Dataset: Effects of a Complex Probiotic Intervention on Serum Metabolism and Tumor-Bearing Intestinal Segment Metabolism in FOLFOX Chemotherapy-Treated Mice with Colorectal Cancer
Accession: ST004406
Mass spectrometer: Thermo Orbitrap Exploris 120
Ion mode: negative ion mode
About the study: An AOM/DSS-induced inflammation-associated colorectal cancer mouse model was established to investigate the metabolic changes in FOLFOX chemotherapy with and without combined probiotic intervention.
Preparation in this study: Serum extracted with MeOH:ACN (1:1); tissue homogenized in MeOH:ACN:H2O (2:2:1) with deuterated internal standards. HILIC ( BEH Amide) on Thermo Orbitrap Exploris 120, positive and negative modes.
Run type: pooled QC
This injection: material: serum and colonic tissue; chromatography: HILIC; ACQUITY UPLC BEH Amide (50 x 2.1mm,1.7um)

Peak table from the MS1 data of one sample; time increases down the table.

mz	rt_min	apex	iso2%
478.292	1.04	1.7e5	-
310.113	1.04	1.6e5	-
380.173	1.04	1.4e5	-
191.082	1.04	1.3e5	-
593.271	1.04	1.1e5	-
331.190	1.04	1.1e5	-
153.016	1.04	9.1e4	-
144.030	1.04	7.9e4	-
179.038	1.04	7.1e4	-
365.266	1.04	6.2e4	-
146.965	1.05	1.2e6	-
168.033	1.05	4.9e5	-
193.050	1.05	1.1e5	-
361.235	1.05	9.9e4	-
156.990	1.06	1.2e6	-
267.107	1.06	6.7e5	-
147.066	1.06	2.0e5	-
177.022	1.06	1.7e5	-
143.991	1.06	1.7e5	-
354.118	1.06	1.6e5	-
145.050	1.06	1.4e5	-
232.924	1.06	9.4e4	-
253.018	1.06	9.1e4	-
891.659	1.06	8.7e4	-
143.034	1.06	8.1e4	-
461.310	1.06	7.8e4	-
441.248	1.06	6.9e4	-
487.269	1.06	6.6e4	-
236.991	1.06	6.2e4	-
353.209	1.06	6.2e4	-
228.159	1.06	6.1e4	-
136.991	1.06	6.0e4	-
217.002	1.07	1.5e6	-
377.268	1.07	9.3e5	-
99.008	1.07	7.7e5	-
865.641	1.07	5.0e5	-
159.029	1.07	4.9e5	-
327.092	1.07	3.8e5	-
201.025	1.07	3.2e5	-
235.973	1.07	3.0e5	-
555.316	1.07	2.8e5	-
212.040	1.07	2.1e5	-
431.300	1.07	2.1e5	-
539.248	1.07	2.1e5	-
253.071	1.07	1.6e5	-
476.277	1.07	1.5e5	-
191.001	1.07	1.4e5	-
223.019	1.07	1.3e5	-
158.988	1.07	1.1e5	-
296.106	1.07	1.1e5	-
167.034	1.07	1.1e5	-
251.058	1.07	9.9e4	-
114.936	1.07	9.7e4	-
259.042	1.07	8.6e4	-
112.999	1.07	8.2e4	-
341.268	1.07	8.1e4	-
250.967	1.07	8.0e4	-
443.204	1.07	7.7e4	-
497.248	1.07	6.9e4	-
102.027	1.07	6.5e4	-
527.320	1.08	3.7e5	-
867.657	1.08	3.4e5	26
405.284	1.08	3.1e5	-
863.625	1.08	2.7e5	-
511.253	1.08	2.5e5	-
162.939	1.08	2.1e5	-
429.284	1.08	1.7e5	-
541.337	1.08	1.6e5	-
835.593	1.08	1.2e5	-
239.076	1.08	1.2e5	-
459.271	1.08	1.2e5	-
162.055	1.08	8.3e4	-
195.050	1.08	7.5e4	-
285.062	1.08	6.2e4	-
299.097	1.09	7.5e5	-
163.060	1.09	2.3e5	-
135.066	1.09	2.2e5	-
433.316	1.09	1.3e5	-
103.040	1.09	1.3e5	-
132.946	1.09	1.1e5	-
873.701	1.09	1.0e5	-
122.024	1.09	5.9e4	-
325.064	1.10	7.7e5	-
111.019	1.10	5.8e5	-
331.077	1.10	5.7e5	-
341.038	1.10	2.1e5	-
223.081	1.10	1.5e5	-
186.113	1.10	1.3e5	-
118.969	1.10	1.3e5	-
237.123	1.10	1.2e5	-
339.253	1.10	1.1e5	-
262.024	1.10	1.1e5	-
345.154	1.10	8.8e4	-
303.082	1.11	9.4e5	-
236.092	1.11	7.5e5	-
424.196	1.11	5.3e5	-
116.972	1.11	4.3e5	-
135.920	1.11	4.0e5	-
487.130	1.11	3.5e5	-
301.020	1.11	3.3e5	-
192.958	1.11	1.8e5	-
577.300	1.11	1.6e5	-
870.625	1.11	1.6e5	-
134.047	1.11	1.2e5	-
137.917	1.11	1.0e5	-
554.259	1.11	9.4e4	-
245.043	1.11	8.7e4	-
499.245	1.11	7.3e4	-
276.126	1.11	6.5e4	-
201.066	1.11	5.7e4	-
369.227	1.13	1.4e6	-
110.898	1.13	1.3e6	-
119.946	1.13	1.2e6	-
226.011	1.13	9.6e5	37
605.269	1.13	6.2e5	-
200.056	1.13	5.1e5	-
183.006	1.13	4.8e5	-
397.177	1.13	4.1e5	28
123.902	1.13	4.0e5	-
121.944	1.13	4.0e5	-
290.142	1.13	3.7e5	-
209.948	1.13	3.3e5	-
369.059	1.13	3.3e5	-
168.857	1.13	2.5e5	-
452.277	1.13	2.3e5	-
110.024	1.13	2.3e5	-
125.900	1.13	2.1e5	-
198.017	1.13	2.1e5	-
367.044	1.13	2.1e5	-
300.747	1.13	2.0e5	-
284.774	1.13	1.8e5	-
166.860	1.13	1.8e5	-
150.886	1.13	1.7e5	-
768.528	1.13	1.5e5	-
154.036	1.13	1.5e5	-
244.058	1.13	1.4e5	-
221.029	1.13	1.4e5	-
432.222	1.13	1.3e5	-
213.030	1.13	1.3e5	-
171.040	1.13	1.2e5	-
850.487	1.13	1.2e5	-
160.024	1.13	1.1e5	-
607.284	1.13	1.1e5	-
440.177	1.13	1.1e5	-
302.745	1.13	1.1e5	-
337.118	1.13	1.0e5	-
82.954	1.13	1.0e5	-
277.058	1.13	1.0e5	-
552.308	1.13	1.0e5	-
316.721	1.13	9.7e4	-
272.087	1.13	9.7e4	-
182.949	1.13	9.7e4	-
173.885	1.13	8.6e4	-
130.014	1.13	8.3e4	-
852.491	1.13	7.9e4	-
224.021	1.13	7.8e4	-
205.028	1.13	7.2e4	-
226.995	1.14	1.7e6	29
792.529	1.14	1.3e6	-
820.559	1.14	9.6e5	43
199.037	1.14	8.2e5	-
794.539	1.14	6.8e5	35
222.025	1.14	5.5e5	-
427.260	1.14	4.9e5	23
405.203	1.14	4.8e5	35
96.922	1.14	4.7e5	-
840.528	1.14	3.7e5	49
231.027	1.14	3.7e5	-
818.541	1.14	3.4e5	-
241.011	1.14	3.2e5	-
201.034	1.14	3.1e5	-
844.557	1.14	3.0e5	-
227.043	1.14	2.9e5	-
811.549	1.14	2.6e5	-
152.883	1.14	2.3e5	-
212.032	1.14	2.1e5	-
215.020	1.14	2.0e5	-
737.534	1.14	2.0e5	-
182.834	1.14	1.8e5	-
868.558	1.14	1.6e5	-
135.894	1.14	1.6e5	-
171.888	1.14	1.5e5	-
846.562	1.14	1.5e5	-
403.188	1.14	1.3e5	-
850.651	1.14	1.3e5	-
182.929	1.14	1.3e5	-
261.019	1.14	1.2e5	-
170.022	1.14	1.2e5	-
395.098	1.14	1.1e5	-
211.000	1.14	1.1e5	-
213.027	1.14	1.1e5	-
229.040	1.14	1.1e5	-
898.540	1.14	1.0e5	-
878.516	1.14	9.5e4	-
297.073	1.14	8.9e4	-
371.103	1.14	8.3e4	-
161.008	1.14	8.0e4	-
305.008	1.14	7.3e4	-
347.198	1.14	7.3e4	-
134.894	1.15	1.3e6	-
413.245	1.15	5.9e5	29
307.083	1.15	4.2e5	-
136.891	1.15	4.1e5	-
816.528	1.15	3.8e5	-
112.895	1.15	3.0e5	-
144.869	1.15	2.7e5	-
146.866	1.15	2.3e5	-
210.982	1.15	1.8e5	-
347.083	1.15	1.8e5	-
164.839	1.15	1.5e5	-
867.609	1.15	1.4e5	-
813.553	1.15	9.6e4	-
182.003	1.15	8.4e4	-
532.285	1.15	8.2e4	-
201.016	1.15	7.8e4	-
253.018	1.16	3.5e5	-
281.014	1.16	1.5e5	-
167.834	1.16	9.5e4	-
1060.025	1.18	1.1e5	-
97.965	1.19	1.4e5	-
818.339	1.20	1.1e5	-
233.024	1.20	1.1e5	-
490.488	1.20	1.0e5	-
951.765	1.20	9.6e4	-
836.673	1.21	7.0e5	-
308.072	1.21	6.6e5	-
838.669	1.21	6.0e5	-
695.330	1.21	5.7e5	-
208.985	1.21	5.6e5	-
784.334	1.21	3.5e5	-
462.988	1.21	2.5e5	-
692.668	1.21	2.5e5	-
500.321	1.21	2.4e5	-
329.481	1.21	2.3e5	-
552.658	1.21	2.2e5	-
803.999	1.21	2.1e5	-
605.661	1.21	2.0e5	-
328.483	1.21	1.8e5	-
463.986	1.21	1.8e5	-
1017.673	1.21	1.6e5	-
821.001	1.21	1.5e5	-
781.671	1.21	1.5e5	-
781.006	1.21	1.5e5	-
461.989	1.21	1.4e5	-
820.336	1.21	1.4e5	-
848.012	1.21	1.3e5	-
948.745	1.21	1.3e5	-
553.989	1.21	1.2e5	-
1024.019	1.21	1.2e5	-
621.997	1.21	1.1e5	-
982.335	1.21	1.1e5	-
193.038	1.21	8.7e4	-
140.975	1.23	1.1e6	-
142.972	1.23	9.7e5	-
836.006	1.23	8.2e5	-
837.337	1.23	8.0e5	-
195.975	1.23	7.6e5	-
245.077	1.23	6.5e5	-
980.010	1.23	5.8e5	-
193.978	1.23	5.7e5	-
693.999	1.23	4.6e5	-
1051.013	1.23	4.2e5	-
498.989	1.23	3.9e5	-
693.333	1.23	3.8e5	-
197.972	1.23	3.7e5	-
696.661	1.23	3.7e5	-
144.969	1.23	3.3e5	-
872.674	1.23	3.3e5	-
801.337	1.23	3.2e5	-
499.654	1.23	3.2e5	-
785.666	1.23	3.0e5	-
872.007	1.23	2.9e5	-
944.675	1.23	2.8e5	-
927.007	1.23	2.7e5	-
697.327	1.23	2.7e5	-
802.002	1.23	2.7e5	-
497.657	1.23	2.5e5	-
926.342	1.23	2.5e5	-
871.341	1.23	2.4e5	-
943.759	1.23	2.4e5	-
641.662	1.23	2.4e5	-
355.983	1.23	2.3e5	-
515.991	1.23	2.3e5	-
835.008	1.23	2.3e5	-
551.992	1.23	2.2e5	-
803.333	1.23	2.2e5	-
642.327	1.23	2.2e5	-
1055.005	1.23	2.2e5	-
640.996	1.23	2.2e5	-
676.331	1.23	2.1e5	-
640.330	1.23	2.1e5	-
150.025	1.23	1.9e5	-
659.995	1.23	1.9e5	-
356.981	1.23	1.9e5	-
301.981	1.23	1.8e5	-
517.988	1.23	1.8e5	-
839.661	1.23	1.8e5	-
676.997	1.23	1.8e5	-
517.323	1.23	1.7e5	-
354.984	1.23	1.7e5	-
516.656	1.23	1.7e5	-
587.327	1.23	1.7e5	-
330.480	1.23	1.7e5	-
980.341	1.23	1.7e5	-
208.934	1.23	1.5e5	-
500.986	1.23	1.5e5	-
551.326	1.23	1.5e5	-
198.953	1.23	1.5e5	-
303.978	1.23	1.5e5	-
357.980	1.23	1.4e5	-
819.004	1.23	1.4e5	-
246.980	1.23	1.4e5	-
460.991	1.23	1.4e5	-
106.922	1.23	1.4e5	-
660.661	1.23	1.4e5	-
782.504	1.23	1.4e5	-
623.329	1.23	1.4e5	-
162.842	1.23	1.3e5	-
731.331	1.23	1.2e5	-
1056.992	1.23	1.2e5	-
108.919	1.23	1.2e5	-
327.485	1.23	1.2e5	-
728.003	1.23	1.2e5	-
729.334	1.23	1.1e5	-
550.660	1.23	1.1e5	-
250.975	1.23	9.6e4	-
768.664	1.23	9.5e4	-
169.833	1.23	8.7e4	-
838.003	1.24	1.1e6	-
694.665	1.24	5.8e5	-
148.028	1.24	5.8e5	-
785.000	1.24	4.5e5	-
874.004	1.24	3.8e5	54
783.669	1.24	3.6e5	-
978.013	1.24	3.5e5	-
259.021	1.24	2.7e5	-
929.759	1.24	2.5e5	-
925.676	1.24	2.3e5	-
229.011	1.24	2.1e5	-
834.009	1.24	2.1e5	-
928.339	1.24	2.1e5	-
1012.683	1.24	2.0e5	-
870.675	1.24	2.0e5	-
786.331	1.24	1.9e5	-
925.010	1.24	1.7e5	-
819.669	1.24	1.7e5	-
112.051	1.24	1.6e5	-
643.659	1.24	1.5e5	-
730.666	1.24	1.5e5	-
692.001	1.24	1.5e5	-
870.009	1.24	1.4e5	-
876.668	1.24	1.3e5	-
248.979	1.24	1.3e5	-
846.013	1.24	1.3e5	-
624.659	1.24	1.2e5	-
821.668	1.24	1.2e5	-
840.329	1.24	1.1e5	-
874.334	1.24	1.1e5	-
1030.350	1.24	1.0e5	-
586.663	1.24	9.3e4	-
978.678	1.25	4.3e5	-
498.324	1.25	3.2e5	-
125.946	1.25	2.3e5	-
202.108	1.25	2.3e5	-
123.949	1.25	2.3e5	-
786.997	1.25	2.0e5	-
947.252	1.25	1.9e5	-
553.323	1.25	1.8e5	-
136.028	1.25	1.7e5	-
1015.010	1.25	1.6e5	-
838.252	1.25	1.6e5	-
588.658	1.25	1.4e5	-
941.013	1.25	1.4e5	-
841.996	1.25	1.4e5	-
587.993	1.25	1.3e5	-
427.652	1.25	1.2e5	-
949.243	1.25	1.1e5	-
675.666	1.25	1.1e5	-
698.660	1.25	1.1e5	-
136.862	1.25	9.3e4	-
1050.681	1.26	5.6e5	-
837.004	1.26	5.1e5	-
126.987	1.26	3.6e5	-
1035.010	1.26	3.1e5	-
132.867	1.26	3.0e5	-
945.755	1.26	2.6e5	-
834.675	1.26	1.9e5	-
1050.515	1.26	1.9e5	-
604.995	1.26	1.6e5	-
642.993	1.26	1.6e5	-
409.984	1.26	1.6e5	-
657.998	1.26	1.5e5	-
426.987	1.26	1.3e5	-
678.994	1.26	1.3e5	-
924.344	1.26	1.2e5	-
782.005	1.26	1.2e5	-
1016.011	1.27	5.4e5	-
1053.010	1.27	3.5e5	-
514.283	1.27	2.9e5	-
1048.684	1.27	2.7e5	-
